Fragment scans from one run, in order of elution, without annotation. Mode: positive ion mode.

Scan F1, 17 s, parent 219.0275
strong (>30%): 85.0287 144.1021 159.0671
medium (5-30%): 161.0589 164.0250 176.9376 202.0709 203.0529 209.0993 217.0754 219.0262
weak (<5%): 87.0330 98.9185 101.0239 145.1099 159.0327 160.0366 162.0493 182.9034

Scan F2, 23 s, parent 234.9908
strong (>30%): 206.9941 234.9919
medium (5-30%): 84.9569 107.9515 116.0685 116.9635 132.0977 134.9789 145.9299 151.9737 152.9684 152.9843 156.9583 159.9907 160.9872 162.9687 170.9748 173.0129 177.9938 180.9771 188.9866 189.0171 194.0047 205.9674 209.0008 210.9452 228.0127 233.1521

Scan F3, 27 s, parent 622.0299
strong (>30%): 622.0303
weak (<5%): 214.9782 227.9852 245.9357 247.9998 265.9440 267.9422 268.9906 291.9336 306.0871 311.9460 314.8989 329.9599 331.9584 346.8954 350.9276 410.8742 413.9900 446.8304 463.9598 488.8642 495.0268 521.1826 528.8558 540.0014 559.0010 562.7234 575.7174

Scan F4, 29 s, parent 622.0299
strong (>30%): 622.0294
medium (5-30%): 191.9579 247.9302 477.9825 540.0031
weak (<5%): 101.0236 165.0024 233.8926 251.9524 267.9433 274.9325 285.9381 287.9448 291.9424 311.9445 316.9419 367.1494 371.9628 391.9733 414.9651 415.9725 439.8428 455.9868 463.2222 475.9911 476.9740 509.3412 511.0101

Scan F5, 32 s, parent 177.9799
strong (>30%): 160.0774
medium (5-30%): 97.9677 114.9733 128.9464 130.9721 132.0849 133.0526 135.9606 142.0673 142.9647 143.0740 150.0146 155.0294 158.9595 159.0698 160.9819 161.0810 167.0260
weak (<5%): 131.0168 132.9597 151.0072

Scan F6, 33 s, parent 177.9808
strong (>30%): 160.0760
medium (5-30%): 122.0236 130.9816 132.0070 132.9598 148.9753 150.0149 155.0254 157.9923 159.9678 161.0811
weak (<5%): 127.9771 137.9179 173.0409

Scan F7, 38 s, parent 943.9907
strong (>30%): 943.9844
medium (5-30%): 160.0816 708.7417 794.2079 835.0488 870.1093 878.5312 899.7239
weak (<5%): 269.0850 546.7620 566.9704 636.8004 712.8889 746.8589 759.7062 768.6227 785.7974 859.8091

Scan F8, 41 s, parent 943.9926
strong (>30%): 943.9963
medium (5-30%): 371.8796 610.8959 611.9470 651.2942 652.7394 679.5859 751.6546 841.8879 901.9856
weak (<5%): 176.0602 291.0610 491.7753 530.3667 537.0540 548.7555 556.7561 672.2460 674.6802 840.6483 898.7224 903.6486 940.9871

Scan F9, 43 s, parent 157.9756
strong (>30%): 97.9677 106.9935 125.0022 141.9590
medium (5-30%): 99.9431 107.1086 107.1207 107.1397 113.9618 114.9719 116.9782 119.0182 128.9482 131.9716 139.9641 146.9612 147.9602 150.0795

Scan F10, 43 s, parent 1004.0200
strong (>30%): 943.9875 944.9980
medium (5-30%): 83.9616 378.8243 464.1490 597.7233 611.7734 618.1994 624.7317 643.6213 667.2668 694.7370 717.0092 731.7834 793.2335 823.2093 830.7758 850.6569 865.3219 902.0282 922.0104 944.4840
weak (<5%): 448.8835 676.7535 736.8082 739.2000 799.2704 870.8899

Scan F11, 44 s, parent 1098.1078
strong (>30%): 160.0765 177.1025
medium (5-30%): 161.0793 178.1059
weak (<5%): 132.0814 159.0682 291.0831 643.9966 922.0338

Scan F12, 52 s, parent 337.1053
strong (>30%): 160.0812 337.1053
medium (5-30%): 164.9805 165.9612 187.1463 189.0734 200.9313 216.8697 220.0814 250.8953 257.2520 264.9295 279.1378 303.1578 311.1931 322.1682 332.1371 335.1701

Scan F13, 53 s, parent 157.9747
strong (>30%): 97.9709 112.9661 113.9656 115.0549 125.0041 130.0652 131.9748 133.9804 135.9490 138.9980 157.9722
medium (5-30%): 115.9828 132.0805 141.0150 142.9818

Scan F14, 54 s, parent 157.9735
strong (>30%): 97.9690 106.9904 113.9621 115.0516 133.9821 141.9554 152.9932
medium (5-30%): 116.0131 117.0500 131.0470 131.9747 146.1481

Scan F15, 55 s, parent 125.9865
strong (>30%): 84.9600
medium (5-30%): 75.9471 80.0019 88.0244 99.0019 102.9633 105.0046 115.0286
weak (<5%): 120.9761

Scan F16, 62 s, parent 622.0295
strong (>30%): 622.0325
medium (5-30%): 204.9838 245.9358 331.9596 333.9482 357.8232 410.9636 477.9924 558.0361
weak (<5%): 160.9671 227.9312 232.9201 269.9502 290.9227 327.9561 336.9343 354.8523 356.1237 393.9304 413.9769 415.9668 455.9870 467.8064 503.1430 539.2177 539.9907 540.0301 545.7973

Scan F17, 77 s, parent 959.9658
strong (>30%): 959.9735
medium (5-30%): 140.0712 271.9677 337.1134 395.4144 438.9552 441.4240 535.0665 550.3439 550.6325 582.8774 635.7504 648.8099 664.7335 679.8368 680.1055 696.7877 726.5947 750.7804 762.7923 774.6883 775.6576 789.9365 865.4656 921.9745 922.0155 923.1929 957.9851

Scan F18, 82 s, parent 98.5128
strong (>30%): 79.0055 86.9941 87.0057 96.0080

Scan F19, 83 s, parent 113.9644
strong (>30%): 113.9634
medium (5-30%): 90.9484 100.9435 101.0885 101.9475 108.9587

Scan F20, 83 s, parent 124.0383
strong (>30%): 124.0411
medium (5-30%): 84.9628 90.9452 113.9635

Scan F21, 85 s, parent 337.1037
strong (>30%): 337.1041
medium (5-30%): 152.0698 158.1770 166.9287 171.0613 195.1287 199.1410 213.1726 230.9450 233.0608 242.9381 247.9648 256.0913 262.0718 266.9831 269.8627 272.0288 290.9422 293.0505 306.9372 320.1964 328.9437 329.1877

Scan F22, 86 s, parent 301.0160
strong (>30%): 186.0920 221.0588 223.0578
medium (5-30%): 84.0825 108.0666 187.0945 199.1196 218.0410 222.0615 240.9698 256.0025 272.1729 301.0143
weak (<5%): 86.1005 109.0708 166.9759 193.0846 206.0287 219.0232 228.0459 237.1541 241.0198 249.0683 254.0499 254.9906 255.1410 261.0476 279.9987

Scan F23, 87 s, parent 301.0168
strong (>30%): 186.0893 221.0590 223.0555 301.0164
medium (5-30%): 107.0593 108.0680 161.9844 184.0765 185.0841 186.0615 187.0975 189.0109 204.0330 219.0387 222.0614 292.1465
weak (<5%): 145.0382 187.0345 192.0350 206.0266 222.0045 226.9523 228.9809 234.8304 234.9963 236.9412 258.8848 276.0695

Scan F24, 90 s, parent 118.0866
strong (>30%): 118.0886
medium (5-30%): 103.0204

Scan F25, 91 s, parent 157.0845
strong (>30%): 157.0846
medium (5-30%): 97.9695 113.9662 117.0605 132.0829 134.9870
weak (<5%): 106.9948 111.9662 112.9758 142.0606 143.0776 151.9785

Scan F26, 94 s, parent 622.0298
strong (>30%): 622.0235
medium (5-30%): 247.9285 393.9736 413.9746 477.9891
weak (<5%): 86.0966 132.0315 229.9248 248.9200 251.9109 274.9461 286.1476 289.9548 334.9280 351.1987 373.9678 395.9236 398.7917 431.9822 443.9754 460.8264 476.0001 485.4631 510.0776 523.5876 540.0035 543.9611 605.8270

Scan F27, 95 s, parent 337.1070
strong (>30%): 337.1050
medium (5-30%): 131.0044 157.0131 171.1195 173.0144 173.0536 186.9957 200.8940 206.0933 218.9893 234.1292 235.0560 248.0427 253.0232 261.1223 262.9279 278.9827 282.9542 284.9527 292.1263 296.8950 305.9895

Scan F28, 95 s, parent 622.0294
strong (>30%): 622.0367
medium (5-30%): 247.9408 250.9109 288.9398 302.8896 307.9529 329.9559 331.9521 341.0057 414.9939 469.0006 483.9984 539.9954 540.0371 543.8566
weak (<5%): 133.0517 190.9777 226.9731 239.0287 243.9416 245.9372 246.9178 290.9156 350.9442 414.9416 550.4962 602.0344 612.8927

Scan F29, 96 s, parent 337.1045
strong (>30%): 337.1056
medium (5-30%): 84.9602 95.0856 131.0013 153.0690 154.9803 161.0949 163.0265 173.9739 206.0340 209.9887 224.0539 224.8288 234.1274 236.0279 239.0483 248.0422 254.0331 258.8952 272.8712 274.8476 287.1073 301.0167 308.9590 315.0085 319.2896 332.8432
weak (<5%): 144.0978

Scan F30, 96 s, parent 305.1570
strong (>30%): 305.1606
medium (5-30%): 101.1154 113.9645 131.0694 131.9813 133.1013 146.9773 176.9424 192.0085 192.0316 193.1101 215.0571 216.0414 221.9899 263.1006 274.1112 281.0300 281.8771 286.0775
weak (<5%): 204.9747 247.0264 284.9091 297.0416 303.0637

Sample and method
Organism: Mus musculus
Instrument: maXis
Preparation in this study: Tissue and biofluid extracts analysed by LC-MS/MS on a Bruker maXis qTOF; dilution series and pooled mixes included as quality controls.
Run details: treatment: poly I:C, Streptococcus; material: serum
Dataset: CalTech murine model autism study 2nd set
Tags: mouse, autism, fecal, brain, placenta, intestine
